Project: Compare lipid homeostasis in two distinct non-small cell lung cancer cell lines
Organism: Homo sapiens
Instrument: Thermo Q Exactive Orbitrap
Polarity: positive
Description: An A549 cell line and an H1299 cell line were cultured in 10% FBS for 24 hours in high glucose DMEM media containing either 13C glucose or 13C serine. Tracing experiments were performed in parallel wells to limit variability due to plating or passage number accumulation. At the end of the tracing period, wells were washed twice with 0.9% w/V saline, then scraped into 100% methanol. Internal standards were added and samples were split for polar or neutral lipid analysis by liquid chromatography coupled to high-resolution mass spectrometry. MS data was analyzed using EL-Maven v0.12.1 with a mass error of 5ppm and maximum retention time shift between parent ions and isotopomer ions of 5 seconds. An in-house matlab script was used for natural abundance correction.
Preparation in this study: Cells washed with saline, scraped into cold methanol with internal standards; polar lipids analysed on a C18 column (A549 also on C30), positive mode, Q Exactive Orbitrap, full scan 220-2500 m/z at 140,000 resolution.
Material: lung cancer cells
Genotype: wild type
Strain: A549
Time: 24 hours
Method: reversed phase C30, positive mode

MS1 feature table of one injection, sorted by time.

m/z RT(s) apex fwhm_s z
1000.872 1293 1.9e5 22 -
692.655 1294 2.6e5 42 -
853.811 1295 5.6e5 7 1
1222.105 1295 4.7e5 6 1
898.870 1295 3.9e5 8 1
1175.331 1295 2.4e5 3 -
901.736 1296 3.7e5 15 1
900.732 1296 3.2e5 11 -
647.597 1296 1.9e5 44 -
898.727 1297 4.2e5 16 -
833.843 1297 2.3e5 8 -
690.641 1297 2.0e5 48 -
760.585 1298 3.0e5 7 -
724.530 1299 3.0e5 6 -
648.650 1299 2.7e5 37 -
969.767 1299 2.3e5 6 -
651.667 1299 2.2e5 127 -
1247.167 1299 1.8e5 12 -
904.745 1299 2.5e5 16 -
843.731 1301 1.2e6 17 1
874.717 1301 3.5e5 9 -
878.730 1301 2.5e5 21 -
754.739 1301 2.3e5 81 1
849.751 1301 1.9e5 15 -
1501.408 1302 4.1e5 5 1
1498.410 1302 2.7e5 5 1
542.338 1302 1.9e5 37 -
654.640 1303 1.2e6 6 1
609.581 1303 6.3e5 7 1
408.311 1303 1.9e5 113 -
309.227 1303 1.8e5 89 -
830.699 1304 2.6e5 15 -
1024.944 1304 1.9e5 3 -
875.720 1305 2.9e5 19 -
694.496 1305 1.8e5 34 -
873.712 1305 2.4e5 15 -
1246.163 1305 1.8e5 10 -
1010.922 1305 1.8e5 23 -
877.725 1306 3.4e5 19 -
798.780 1307 3.8e5 7 1
770.750 1307 2.4e5 8 1
876.723 1307 2.4e5 31 -
449.294 1308 7.3e5 622 -
872.710 1308 3.4e5 36 -
753.722 1308 2.9e5 6 -
879.733 1308 2.6e5 28 1
411.047 1308 1.8e5 6 -
987.888 1309 2.7e5 98 -
705.661 1309 2.6e5 73 -
408.286 1309 2.3e5 15 -
577.447 1310 2.4e5 17 2
636.665 1311 2.9e5 6 -
606.468 1311 1.9e5 16 -
740.702 1311 3.4e5 7 -
1222.104 1312 4.5e5 8 -
1439.446 1312 2.8e5 4 1
851.621 1312 2.3e5 22 -
789.724 1312 2.1e5 28 -
1044.956 1312 1.9e5 25 -
690.641 1312 1.8e5 43 -
830.770 1313 2.2e5 7 -
1573.428 1314 4.6e5 4 1
578.514 1314 2.5e5 17 -
1551.398 1314 2.2e5 5 -
1572.426 1314 2.1e5 4 -
1549.391 1315 7.8e5 6 -
1593.444 1315 3.6e5 6 -
1528.418 1315 2.2e5 4 1
870.737 1315 2.0e5 9 -
690.716 1316 2.8e5 6 -
660.666 1316 2.2e5 7 -
670.699 1316 2.1e5 7 -
772.692 1316 2.1e5 78 -
696.736 1316 1.9e5 4 -
969.916 1317 1.1e6 8 1
968.917 1317 1.0e6 6 -
903.885 1317 7.1e5 7 1
678.676 1317 3.8e5 3 -
662.672 1317 2.6e5 5 -
692.724 1317 2.6e5 4 1
1008.963 1317 2.5e5 18 -
664.679 1317 2.3e5 5 -
684.695 1317 2.3e5 4 -
676.719 1317 2.3e5 3 -
869.733 1317 1.9e5 7 -
895.749 1317 1.9e5 9 -
940.884 1317 8.3e5 7 1
680.682 1317 3.2e5 6 -
982.925 1317 2.2e5 6 -
672.706 1317 1.9e5 5 -
881.660 1317 1.8e5 31 -
1246.163 1318 2.0e5 11 -
949.871 1319 4.7e5 13 1
575.503 1319 4.2e5 18 1
601.519 1319 2.9e5 14 -
711.640 1319 2.3e5 127 -
1230.168 1320 6.8e5 6 1
994.927 1321 3.3e5 15 -
715.634 1321 2.0e5 27 -
646.632 1322 2.6e5 27 -
809.490 1323 3.4e5 5 -
577.447 1323 2.1e5 27 2
1514.462 1323 1.8e5 3 1
911.803 1324 2.4e5 6 -
1528.417 1325 2.8e5 9 1
1593.444 1326 7.5e5 7 1
1009.966 1326 2.1e5 12 -
1566.418 1326 1.8e5 6 -
911.853 1327 3.2e5 27 -
1647.447 1327 2.7e5 5 1
1222.106 1328 9.5e5 8 1
1025.827 1329 6.3e5 6 1
715.598 1329 2.5e5 7 -
724.722 1329 2.3e5 8 -
1022.821 1329 2.1e5 6 1
1202.137 1329 1.8e5 4 -
997.797 1329 1.1e6 6 1
1268.165 1329 3.7e5 5 1
996.797 1329 2.3e5 6 -
994.785 1329 2.3e5 4 1
606.970 1329 2.1e5 12 -
210.205 1329 1.8e5 68 -
1249.123 1330 2.8e5 15 -
1248.119 1330 2.2e5 20 -
971.781 1331 7.5e5 5 1
979.808 1331 3.2e5 4 1
752.559 1331 2.1e5 7 -
695.643 1331 1.9e5 46 -
1009.844 1332 2.1e5 4 -
970.889 1333 2.8e5 20 -
724.528 1333 2.0e5 4 -
312.253 1333 2.0e5 20 -
982.863 1335 2.9e5 11 -
999.924 1335 1.9e5 13 -
715.634 1335 2.4e5 15 -
709.613 1335 1.8e5 18 -
578.514 1336 2.6e5 9 -
777.720 1336 2.0e5 22 -
740.674 1337 2.4e5 14 -
768.707 1338 2.8e5 8 1
548.427 1339 2.6e5 7 -
814.776 1340 2.5e5 24 -
1230.169 1341 6.5e5 7 1
766.692 1341 3.3e5 12 1
741.682 1341 2.1e5 7 -
372.319 1341 2.0e5 24 -
519.405 1341 2.2e5 9 -
576.507 1341 2.1e5 25 -
998.813 1342 3.2e5 8 -
735.671 1342 1.9e5 8 -
999.814 1343 7.3e5 5 1
820.740 1343 3.6e5 9 1
603.535 1343 2.7e5 23 -
604.532 1343 2.1e5 49 -
616.463 1343 2.0e5 98 -
925.867 1343 1.8e5 7 -
973.798 1344 7.2e5 7 1
792.707 1344 4.1e5 9 1
648.649 1344 3.7e5 13 -
970.786 1344 3.4e5 6 1
972.797 1344 3.2e5 9 -
905.698 1344 1.8e5 6 -
239.149 1344 1.8e5 20 -
947.781 1345 2.7e5 9 -
1003.832 1345 2.6e5 5 -
818.724 1345 2.5e5 23 -
944.770 1345 2.3e5 3 -
976.811 1345 2.1e5 4 -
976.974 1347 4.2e5 7 1
847.754 1347 2.2e5 9 -
606.544 1347 1.9e5 6 -
1010.961 1349 8.9e5 6 1
948.800 1349 5.1e5 13 -
782.723 1349 2.9e5 9 -
1024.973 1349 2.3e5 5 1
1008.949 1349 2.2e5 5 -
447.347 1349 1.9e5 66 -
925.793 1350 1.2e6 11 1
982.928 1350 5.6e5 7 -
952.817 1350 5.2e5 13 -
1025.830 1350 4.0e5 7 1
922.784 1351 6.5e5 10 -
920.770 1351 5.7e5 10 -
780.707 1351 3.8e5 7 -
519.405 1351 2.2e5 23 -
905.796 1352 1.1e6 8 1
933.825 1352 8.7e5 9 1
879.777 1352 4.8e5 5 1
646.632 1352 3.6e5 8 -
892.789 1352 3.1e5 6 1
915.832 1352 3.0e5 8 1
877.771 1352 2.9e5 6 -
256.246 1352 2.0e5 7 -
883.792 1352 2.0e5 5 -
903.789 1353 9.8e5 9 -
904.794 1353 9.8e5 8 -
951.813 1353 9.8e5 12 -
902.787 1353 8.4e5 7 -
931.819 1353 8.0e5 9 -
909.810 1353 7.9e5 8 1
